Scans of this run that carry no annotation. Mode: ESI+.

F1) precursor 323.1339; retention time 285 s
303.322;0.020
279.172;0.024
239.098;0.021
237.104;0.023
201.111;0.211
196.098;0.023
195.102;0.066
183.104;0.024
179.091;0.020
178.092;0.111
177.089;1.000
147.119;0.021
129.054;0.022
128.118;0.021
123.042;0.081
111.045;0.023
106.036;0.028
105.032;0.202
101.058;0.020

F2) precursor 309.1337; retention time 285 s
307.310;0.289
290.178;0.299
289.180;0.320
277.120;0.825
268.103;0.289
267.095;0.412
255.099;1.000
249.121;0.412
235.069;0.433
216.111;0.412
215.106;0.371
206.070;0.340
205.060;0.299
193.062;0.371
185.090;0.433
179.085;0.516
178.078;0.422
165.067;0.351
162.065;0.340
161.057;0.866
147.079;0.330
147.043;0.484
137.058;0.361
119.047;0.299
117.070;0.278
115.051;0.443
107.047;0.464
101.040;0.278

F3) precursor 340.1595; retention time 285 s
338.105;0.064
289.174;0.024
201.110;0.127
195.101;0.062
179.095;0.030
178.093;0.127
177.090;1.000
163.074;0.160
105.032;0.313

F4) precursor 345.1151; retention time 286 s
343.150;0.026
326.103;0.023
254.246;0.023
240.228;0.041
178.089;0.024
177.089;0.032
165.078;0.022
164.078;0.110
163.074;1.000
106.036;0.054
105.032;0.258

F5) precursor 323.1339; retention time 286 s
321.198;0.101
321.107;0.060
307.191;0.051
294.154;0.041
285.279;0.071
285.120;0.039
284.090;0.041
268.161;0.046
267.269;0.039
235.087;0.042
207.109;0.039
205.196;0.042
202.116;0.062
201.183;0.051
201.109;0.205
196.056;0.048
188.074;0.041
178.093;0.069
177.089;1.000
175.926;0.042
168.994;0.042
149.093;0.039
131.089;0.039
129.052;0.063
123.041;0.044
115.054;0.041
105.033;0.250
95.085;0.041

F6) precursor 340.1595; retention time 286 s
338.105;0.625
325.202;0.062
322.318;0.062
322.215;0.068
257.251;0.088
254.244;0.079
240.232;0.218
239.064;0.068
221.109;0.065
205.190;0.062
203.105;0.076
202.115;0.082
195.098;0.127
191.102;0.068
179.096;0.073
178.092;0.116
177.089;1.000
171.102;0.062
163.074;0.785
161.095;0.065
143.987;0.059
136.092;0.079
128.068;0.073
126.096;0.068
124.048;0.062
111.040;0.068
105.031;0.520
97.096;0.062

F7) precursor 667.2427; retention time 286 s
665.328;0.125
651.306;0.142
650.304;0.347
649.305;1.000
633.343;0.104
487.360;0.101
467.234;0.097
425.216;0.132
390.196;0.094
383.303;0.108
366.136;0.142
365.137;0.333
350.217;0.090
345.128;0.142
297.124;0.087
287.165;0.104
273.271;0.090
217.106;0.108
203.111;0.087
173.081;0.111
169.105;0.104
155.068;0.288
145.099;0.087
145.077;0.087
123.082;0.149
117.066;0.083
111.046;0.125
91.054;0.090

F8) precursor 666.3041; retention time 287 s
651.311;0.082
650.309;0.480
649.306;1.000
562.281;0.035
476.280;0.028
467.232;0.037
455.191;0.037
365.135;0.042
341.183;0.028
337.099;0.048
290.113;0.027
261.130;0.044
227.125;0.035
218.108;0.037
217.104;0.154
174.081;0.039
173.077;0.115
156.073;0.080
155.069;0.677
128.080;0.027
127.073;0.145
125.100;0.027
119.085;0.029
113.060;0.104
112.043;0.041
111.043;0.138
101.057;0.044
95.044;0.028

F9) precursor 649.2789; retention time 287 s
606.281;0.062
605.286;0.056
553.201;0.052
488.203;0.058
460.280;0.052
365.133;0.054
339.100;0.064
338.103;0.341
337.103;1.000
335.218;0.119
317.004;0.060
305.202;0.052
295.148;0.079
180.103;0.054
173.077;0.143
161.095;0.054
160.994;0.056
156.068;0.087
155.070;0.408
149.059;0.081
147.080;0.052
143.072;0.060
127.073;0.085
113.060;0.094
111.043;0.162
105.032;0.060
102.953;0.060
101.059;0.050

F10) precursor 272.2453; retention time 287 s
257.246;0.042
255.249;0.296
254.246;1.000
247.026;0.068
245.189;0.109
236.239;0.068
229.217;0.074
229.063;0.064
225.240;0.061
224.231;0.071
205.111;0.077
192.183;0.077
191.179;0.087
183.174;0.061
172.136;0.084
155.105;0.077
149.130;0.071
149.060;0.068
146.103;0.068
144.096;0.071
143.074;0.068
125.095;0.064
121.099;0.080
121.066;0.077
110.056;0.074
97.104;0.071

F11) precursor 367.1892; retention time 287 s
365.134;1.000
251.052;0.028
105.031;0.029

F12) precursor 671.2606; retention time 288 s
669.348;0.361
669.269;0.965
668.334;0.410
667.332;0.236
659.342;0.167
656.354;0.180
652.317;0.271
651.315;0.486
650.307;0.250
538.334;0.167
442.214;0.167
405.167;0.174
402.234;0.201
394.852;0.187
366.139;0.187
365.129;0.257
359.219;0.187
353.093;0.180
349.217;0.194
343.150;0.215
337.105;0.312
311.109;0.264
215.017;0.201
163.073;1.000
156.072;0.174
155.076;0.194
127.078;0.201
125.029;0.160

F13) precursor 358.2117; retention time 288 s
344.202;0.076
343.198;0.387
342.195;1.000
328.183;0.032
327.172;0.135
326.162;0.126
316.191;0.038
315.182;0.099
314.174;0.082
313.169;0.043
299.152;0.035
298.143;0.036
297.138;0.030
285.141;0.025
272.140;0.045
271.130;0.044
254.096;0.029
251.148;0.025
237.136;0.077
235.121;0.043
222.114;0.036
221.107;0.064
194.097;0.044
193.087;0.033
171.100;0.024
164.077;0.045
163.073;0.418
105.032;0.097

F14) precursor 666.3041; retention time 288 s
664.331;0.090
651.311;0.094
650.308;0.240
649.307;1.000
605.291;0.062
587.267;0.096
527.239;0.086
467.219;0.076
429.249;0.055
429.194;0.078
407.206;0.057
365.131;0.275
353.077;0.082
217.103;0.146
199.094;0.078
173.079;0.101
167.108;0.055
165.083;0.057
159.112;0.053
156.071;0.084
155.068;0.316
145.103;0.053
129.068;0.055
127.075;0.076
113.058;0.088
111.041;0.070
105.032;0.078
101.057;0.053

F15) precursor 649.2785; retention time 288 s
647.418;0.057
647.326;0.046
578.305;0.044
561.565;0.051
499.780;0.044
471.709;0.055
467.222;0.078
452.258;0.059
365.131;0.066
338.104;0.169
337.195;0.044
337.103;1.000
315.127;0.047
305.170;0.047
252.130;0.046
251.055;0.046
217.103;0.083
194.106;0.046
155.071;0.108
152.075;0.053
150.063;0.046
149.054;0.051
141.067;0.046
137.061;0.044
130.074;0.057
119.085;0.042
113.059;0.053
111.044;0.055

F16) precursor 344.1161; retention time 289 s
341.348;0.023
333.148;0.023
326.957;0.021
315.096;0.022
301.182;0.020
297.231;0.029
294.212;0.027
291.198;0.020
285.113;0.022
283.263;0.022
283.103;0.021
248.162;0.020
240.229;0.027
236.110;0.024
223.129;0.020
222.047;0.020
213.114;0.020
211.171;0.021
184.063;0.021
181.122;0.024
164.079;0.130
163.074;1.000
133.096;0.023
121.101;0.022
116.065;0.020
106.036;0.077
105.032;0.263

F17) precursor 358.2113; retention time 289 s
356.284;0.027
355.284;0.025
344.203;0.052
343.198;0.188
342.193;0.479
340.071;0.026
328.174;0.048
327.169;0.093
326.161;0.105
315.184;0.049
314.174;0.029
313.169;0.040
312.147;0.024
299.148;0.027
298.144;0.044
288.158;0.025
272.143;0.049
271.130;0.037
259.136;0.024
237.133;0.041
235.121;0.030
222.114;0.039
221.103;0.028
189.106;0.022
164.077;0.092
163.074;1.000
106.037;0.026
105.032;0.220

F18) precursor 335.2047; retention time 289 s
333.196;0.210
333.166;0.284
319.199;0.242
316.280;0.263
305.177;0.232
298.119;0.263
295.137;0.253
293.074;0.242
279.227;0.316
277.127;0.253
271.201;0.200
265.249;0.305
250.044;0.210
247.167;0.305
231.058;0.221
223.165;0.200
207.212;0.232
205.151;0.200
183.127;0.168
181.105;0.210
155.105;0.221
150.061;0.821
149.058;1.000
132.992;0.210
123.045;0.221
106.035;0.210
105.072;0.221
105.032;0.221

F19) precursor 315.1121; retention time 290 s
307.153;0.047
299.261;0.045
293.142;0.051
280.256;0.099
276.016;0.049
275.200;0.045
255.046;0.043
253.192;0.070
245.180;0.066
243.083;0.045
243.021;0.049
242.101;0.049
227.055;0.045
219.176;0.041
214.094;0.047
194.087;0.055
181.151;0.041
181.079;0.047
178.103;0.041
177.089;0.212
155.106;0.045
153.094;0.041
150.061;0.060
149.058;1.000
143.070;0.047
135.119;0.041
105.032;0.474
79.989;0.045

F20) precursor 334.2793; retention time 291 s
332.316;0.320
332.278;0.045
331.680;0.047
317.203;0.041
316.284;0.233
316.060;0.047
307.153;0.053
295.157;0.059
288.149;0.045
281.156;0.057
270.273;0.063
253.176;0.045
250.089;0.059
231.096;0.041
217.182;0.041
209.191;0.041
209.111;0.047
185.113;0.051
155.103;0.041
150.059;0.196
149.058;1.000
141.077;0.045
139.109;0.041
114.950;0.041
111.082;0.053
109.101;0.049
105.032;0.314
95.081;0.039

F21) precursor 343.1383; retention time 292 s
309.369;0.031
309.224;0.036
299.181;0.031
293.217;0.033
291.192;0.033
289.179;0.047
279.162;0.029
278.857;0.033
240.233;0.042
239.132;0.035
213.155;0.033
208.961;0.035
188.115;0.029
187.097;0.029
185.114;0.029
171.102;0.031
165.078;0.029
164.078;0.113
163.074;1.000
154.907;0.029
149.094;0.029
149.064;0.029
141.119;0.031
130.978;0.031
127.040;0.038
121.105;0.035
106.034;0.078
105.032;0.434

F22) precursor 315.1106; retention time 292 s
313.270;0.054
311.064;0.042
298.275;0.072
281.202;0.051
280.257;0.051
275.171;0.045
275.045;0.040
272.119;0.059
271.191;0.040
265.214;0.040
259.229;0.045
257.069;0.040
243.055;0.038
233.223;0.051
230.118;0.040
221.223;0.038
194.107;0.044
189.150;0.040
178.092;0.099
177.088;0.175
161.029;0.044
150.060;0.099
149.058;1.000
148.856;0.038
144.866;0.052
133.098;0.038
115.076;0.040
105.032;0.351

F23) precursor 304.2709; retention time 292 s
287.271;0.156
286.272;0.954
270.263;0.049
269.268;0.129
268.262;1.000
267.196;0.052
257.258;0.057
256.260;0.217
251.239;0.059
250.246;0.150
240.263;0.069
238.251;0.082
228.092;0.040
227.088;0.042
222.115;0.045
209.062;0.042
197.190;0.042
191.102;0.042
189.125;0.040
185.127;0.039
173.097;0.040
164.152;0.039
135.115;0.059
122.084;0.049
113.056;0.076
105.031;0.039
95.084;0.042
93.074;0.052

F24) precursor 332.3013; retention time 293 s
315.217;0.044
299.129;0.037
295.214;0.060
294.279;0.080
289.169;0.040
279.230;0.052
257.120;0.034
246.153;0.033
239.239;0.034
234.225;0.043
234.052;0.031
233.222;0.034
229.072;0.034
225.168;0.030
211.171;0.036
188.142;0.029
169.038;0.033
155.105;0.030
150.061;0.150
149.058;1.000
139.109;0.039
135.110;0.034
120.908;0.029
109.100;0.030
106.036;0.034
105.032;0.232
98.984;0.036
93.068;0.031

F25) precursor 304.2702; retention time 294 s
302.173;0.145
289.172;0.157
288.170;0.145
287.273;0.560
286.271;1.000
285.279;0.145
272.233;0.126
268.260;0.380
256.263;0.205
251.266;0.145
251.232;0.151
250.248;0.139
244.141;0.139
228.101;0.181
215.063;0.157
212.013;0.151
202.155;0.151
193.202;0.132
173.081;0.247
170.183;0.120
169.103;0.145
165.168;0.120
162.058;0.145
158.832;0.132
113.057;0.259
110.977;0.145
108.083;0.120
105.032;0.157

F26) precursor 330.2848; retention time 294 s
319.906;0.058
302.246;0.058
297.220;0.052
295.284;0.074
294.277;0.277
293.215;0.099
277.216;0.048
265.278;0.043
265.217;0.054
264.256;0.052
259.174;0.052
223.165;0.050
217.075;0.045
203.060;0.045
195.097;0.045
189.169;0.058
176.985;0.050
175.138;0.045
174.999;0.056
150.063;0.182
149.131;0.048
149.058;1.000
147.105;0.043
127.116;0.048
107.046;0.056
106.061;0.048
105.033;0.300
98.131;0.048

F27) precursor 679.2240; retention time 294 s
677.367;0.033
677.280;0.028
459.245;0.024
427.254;0.031
380.735;0.023
375.199;0.024
367.137;0.066
366.138;0.269
365.235;0.029
365.134;1.000
357.145;0.023
339.208;0.023
339.109;0.059
338.106;0.135
337.103;0.635
335.221;0.051
308.234;0.029
263.071;0.028
260.058;0.023
243.092;0.040
229.928;0.024
220.096;0.023
199.108;0.029
191.069;0.025
168.075;0.023
159.110;0.024
143.070;0.025
121.064;0.039

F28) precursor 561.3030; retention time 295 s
544.319;0.378
543.314;0.858
527.310;0.150
526.311;0.198
525.303;0.476
523.355;0.139
441.240;0.127
415.228;0.378
401.214;0.551
388.243;0.243
387.238;0.801
383.206;0.270
374.219;0.371
373.220;1.000
370.227;0.116
369.220;0.344
356.214;0.183
355.210;0.641
313.203;0.135
299.179;0.142
261.110;0.476
245.135;0.288
231.120;0.273
227.127;0.711
213.109;0.341
193.105;0.198
125.098;0.161
111.080;0.169

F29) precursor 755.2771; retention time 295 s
695.279;0.534
614.287;0.517
571.864;0.534
504.253;0.448
463.207;0.448
455.203;0.517
397.198;0.431
374.115;0.431
365.135;1.000
362.712;0.448
337.101;0.569
277.070;0.431
263.087;0.431
253.155;0.672
241.143;0.448
233.803;0.466
233.049;0.414
227.151;0.414
226.118;0.448
197.126;0.414
195.112;0.448
175.109;0.638
171.110;0.431
130.077;0.431
117.065;0.604
105.072;0.466
103.050;0.466
98.974;0.414

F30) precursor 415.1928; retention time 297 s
392.328;0.066
381.201;0.090
379.254;0.066
378.171;0.066
377.272;0.066
353.293;0.093
347.214;0.075
337.743;0.072
298.088;0.066
269.100;0.087
257.149;0.069
196.084;0.081
192.142;0.072
188.022;0.069
183.102;0.069
160.115;0.069
158.121;0.075
135.080;0.102
133.061;0.075
127.078;0.099
123.071;0.069
120.089;0.107
119.083;1.000
118.074;0.072
109.065;0.069
107.085;0.066
100.081;0.075
91.054;0.122

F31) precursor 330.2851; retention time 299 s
328.260;0.021
313.129;0.028
312.287;0.044
296.280;0.035
295.280;0.100
295.229;0.040
295.191;0.022
294.277;0.433
293.212;0.028
277.249;0.028
276.266;0.038
264.266;0.127
228.226;0.039
211.203;0.033
201.106;0.020
192.137;0.021
163.077;0.027
150.061;0.060
149.058;1.000
119.927;0.021
105.031;0.105

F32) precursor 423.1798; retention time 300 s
421.253;1.000
412.180;0.386
394.177;0.386
380.091;0.333
379.138;0.404
353.914;0.351
339.112;0.246
331.213;0.333
330.204;0.351
324.189;0.333
295.178;0.404
293.162;0.333
285.214;0.351
282.123;0.474
280.153;0.421
261.104;0.404
236.036;0.456
180.085;0.456
169.121;0.351
165.124;0.386
161.992;0.404
136.020;0.526
121.099;0.404
91.054;0.333

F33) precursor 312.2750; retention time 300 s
310.171;0.059
301.078;0.056
283.276;0.065
279.233;0.068
277.217;0.109
267.973;0.065
261.182;0.109
259.209;0.059
259.129;0.068
242.095;0.071
241.152;0.062
237.110;0.056
227.951;0.068
214.096;0.059
213.039;0.056
199.065;0.056
178.127;0.074
173.118;0.074
171.026;0.056
170.157;0.056
163.069;0.062
161.095;0.079
155.088;0.071
149.058;1.000
143.105;0.062
141.088;0.071
132.049;0.068
105.031;0.282

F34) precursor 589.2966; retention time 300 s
587.298;0.135
572.315;0.353
571.313;0.742
554.300;0.306
553.298;1.000
535.289;0.198
416.235;0.266
415.231;0.738
402.216;0.282
401.213;0.750
399.232;0.127
398.213;0.147
397.222;0.278
383.207;0.937
370.199;0.107
365.132;0.107
323.226;0.107
255.090;0.131
245.132;0.250
227.126;0.861
213.110;0.365
171.099;0.179
163.071;0.143
153.091;0.190
141.117;0.123
125.096;0.278
109.069;0.107
97.100;0.135

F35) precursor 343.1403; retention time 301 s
311.240;0.026
308.216;0.026
308.164;0.028
307.191;0.029
293.210;0.023
291.190;0.021
283.159;0.027
263.207;0.023
254.240;0.022
236.091;0.021
225.109;0.023
218.006;0.022
207.137;0.024
197.084;0.024
189.046;0.021
166.086;0.021
165.076;0.023
164.077;0.118
163.074;1.000
137.133;0.023
133.098;0.023
131.087;0.021
107.083;0.023
106.037;0.054
105.031;0.410

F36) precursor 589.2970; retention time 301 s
573.319;0.073
572.313;0.132
571.310;0.468
556.323;0.063
555.304;0.121
554.304;0.187
553.299;0.274
535.300;0.093
416.235;0.160
415.230;0.492
403.228;0.116
402.219;0.297
401.216;1.000
398.227;0.071
397.218;0.297
384.210;0.136
383.205;0.492
337.099;0.076
255.224;0.080
246.140;0.063
245.133;0.104
231.119;0.063
229.140;0.063
227.126;0.560
213.107;0.340
171.100;0.097
125.095;0.183
107.083;0.080

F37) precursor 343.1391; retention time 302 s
341.255;0.045
327.068;0.033
325.184;0.026
323.022;0.025
311.219;0.026
308.161;0.028
295.051;0.033
282.210;0.029
273.113;0.026
263.081;0.025
257.085;0.028
240.230;0.029
230.094;0.033
215.026;0.025
211.105;0.030
192.995;0.028
179.038;0.026
172.055;0.026
165.080;0.024
164.076;0.168
163.074;1.000
159.027;0.030
153.087;0.030
143.086;0.036
119.092;0.030
118.077;0.028
106.036;0.099
105.032;0.308

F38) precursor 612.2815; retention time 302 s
610.356;0.975
592.510;0.650
591.359;0.675
585.533;0.625
581.370;0.600
579.401;0.525
552.159;0.525
536.362;0.575
535.561;0.550
471.238;0.525
469.488;0.525
438.268;0.525
437.207;0.575
377.225;1.000
372.202;0.550
369.362;0.600
332.173;0.525
313.263;0.650
287.236;0.550
267.155;0.800
267.113;0.600
263.094;0.525
227.128;0.575
174.135;0.600
162.902;0.500
147.117;0.575
144.087;0.500
119.086;0.500

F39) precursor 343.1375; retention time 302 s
327.072;0.021
164.077;0.137
163.074;1.000
106.035;0.064
105.032;0.182

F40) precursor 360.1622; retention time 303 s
358.287;0.045
358.224;0.027
343.205;0.024
340.283;0.028
227.133;0.020
177.054;0.020
164.077;0.155
163.074;1.000
106.036;0.030
105.032;0.257

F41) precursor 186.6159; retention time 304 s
185.111;0.707
185.076;0.088
181.947;0.076
180.114;0.112
179.111;1.000
179.054;0.080
171.095;0.125
171.040;0.084
170.964;0.088
164.086;0.100
157.082;0.116
156.080;0.149
153.057;0.076
149.069;0.165
145.933;0.108
143.951;0.108
139.107;0.100
125.980;0.076
125.129;0.076
121.088;0.084
120.077;0.076
119.075;0.096
118.066;0.157
95.083;0.076

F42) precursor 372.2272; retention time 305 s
357.213;0.175
356.211;1.000
341.185;0.036
340.180;0.113
328.191;0.041
327.183;0.021
251.152;0.020
236.127;0.020
235.121;0.033

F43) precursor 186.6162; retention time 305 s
185.114;0.962
181.941;0.096
179.110;1.000
179.078;0.112
171.096;0.188
170.061;0.079
167.031;0.079
164.089;0.196
163.082;0.100
157.087;0.250
156.079;0.075
151.037;0.096
150.078;0.079
143.994;0.083
141.957;0.092
141.126;0.083
136.951;0.092
130.153;0.079
125.965;0.104
125.069;0.088
119.068;0.088
103.056;0.083
97.990;0.092
92.052;0.104

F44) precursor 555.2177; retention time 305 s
535.335;1.000
523.363;0.585
522.365;0.927
521.351;0.634
501.311;0.659
475.243;0.537
403.236;0.537
358.251;0.610
356.702;0.610
327.209;0.512
317.178;0.903
263.106;0.585
261.111;0.878
241.134;0.561
227.165;0.610
193.102;0.634
191.104;0.512
174.139;0.561
173.136;0.830
163.110;0.830
163.082;0.512
160.989;0.610
156.095;0.634
145.102;0.952
107.048;0.610
97.102;0.512
93.069;0.537
91.054;0.537

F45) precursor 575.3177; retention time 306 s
558.332;0.292
557.334;0.804
555.356;0.074
540.324;0.218
539.325;0.403
416.232;0.154
415.230;0.453
399.233;0.096
397.221;0.212
389.238;0.084
388.241;0.242
387.237;1.000
370.225;0.140
369.227;0.483
365.133;0.224
338.102;0.142
337.103;0.391
285.174;0.084
262.109;0.092
261.106;0.255
245.139;0.156
228.130;0.078
227.126;0.553
189.112;0.080
171.099;0.108
153.090;0.160
135.078;0.074
125.095;0.240

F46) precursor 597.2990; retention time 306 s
595.481;0.209
595.338;1.000
577.565;0.157
566.519;0.157
560.327;0.164
559.331;0.164
457.198;0.164
413.207;0.179
396.252;0.179
390.248;0.187
370.268;0.187
360.192;0.187
355.667;0.164
337.139;0.172
333.206;0.157
279.116;0.157
275.217;0.164
261.109;0.172
250.143;0.179
229.109;0.172
195.094;0.172
184.101;0.157
149.057;0.172
128.064;0.157
119.088;0.194
115.003;0.157
99.077;0.194
97.102;0.216

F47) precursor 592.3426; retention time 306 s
576.343;0.207
575.340;0.533
559.341;0.199
558.335;0.195
557.330;1.000
555.350;0.146
541.309;0.126
540.323;0.257
539.320;0.280
455.266;0.126
416.235;0.291
415.231;0.786
399.237;0.126
397.224;0.126
388.238;0.356
387.233;0.988
371.233;0.119
370.230;0.272
369.226;0.682
365.137;0.123
246.140;0.126
245.140;0.188
229.137;0.115
228.129;0.142
227.126;0.693
171.101;0.111
125.096;0.425
107.085;0.207

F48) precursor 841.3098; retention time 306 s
839.399;0.397
837.400;0.343
781.329;0.452
723.780;0.343
700.324;0.617
601.251;0.356
545.777;0.343
542.242;0.466
541.234;0.425
539.220;0.384
399.214;0.603
318.312;0.343
281.143;0.425
277.077;0.343
221.127;1.000
209.029;0.343
205.102;0.329
196.123;0.411
194.132;0.370
193.100;0.466
179.088;0.343
170.089;0.370
163.065;0.329
155.086;0.329
145.065;0.356
129.068;0.575
117.069;0.356
91.056;0.356

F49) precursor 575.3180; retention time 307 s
573.300;0.077
558.334;0.146
557.332;0.520
540.327;0.109
539.321;0.505
416.238;0.072
415.230;0.347
399.235;0.211
397.221;0.116
389.237;0.072
388.235;0.181
387.235;1.000
370.227;0.094
369.226;0.346
366.136;0.133
365.132;0.299
338.104;0.104
337.103;0.473
262.107;0.057
261.108;0.294
259.167;0.060
246.140;0.072
245.137;0.314
228.128;0.101
227.126;0.445
189.107;0.064
125.094;0.185
123.080;0.077

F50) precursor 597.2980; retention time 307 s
595.342;0.977
574.068;0.605
517.681;0.628
411.196;0.605
410.225;0.535
364.096;0.605
355.689;0.535
355.161;0.605
346.118;0.605
326.192;0.558
293.169;0.558
283.146;0.884
280.268;0.535
261.182;0.512
257.149;0.582
253.140;0.535
247.145;0.512
245.134;0.861
227.125;1.000
219.088;0.582
211.079;0.628
209.045;0.535
193.082;0.535
182.057;0.582
163.073;0.930
155.036;0.628
151.071;0.582
125.093;0.512

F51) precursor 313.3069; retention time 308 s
296.234;0.064
295.224;0.216
295.041;0.069
278.217;0.064
277.213;0.141
269.261;0.139
268.261;0.593
257.190;0.058
244.206;0.058
230.136;0.061
193.160;0.061
178.996;0.055
177.090;0.166
170.058;0.067
161.133;0.064
153.121;0.058
153.089;0.067
150.062;0.177
149.096;0.061
149.059;1.000
123.111;0.055
123.078;0.069
123.040;0.078
106.036;0.141
105.032;0.432
97.065;0.094
96.092;0.055
91.050;0.061

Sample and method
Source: Homo sapiens
Acquired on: maXis
Preparation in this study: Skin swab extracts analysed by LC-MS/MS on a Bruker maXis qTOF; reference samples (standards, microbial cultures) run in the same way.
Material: skin swab
Data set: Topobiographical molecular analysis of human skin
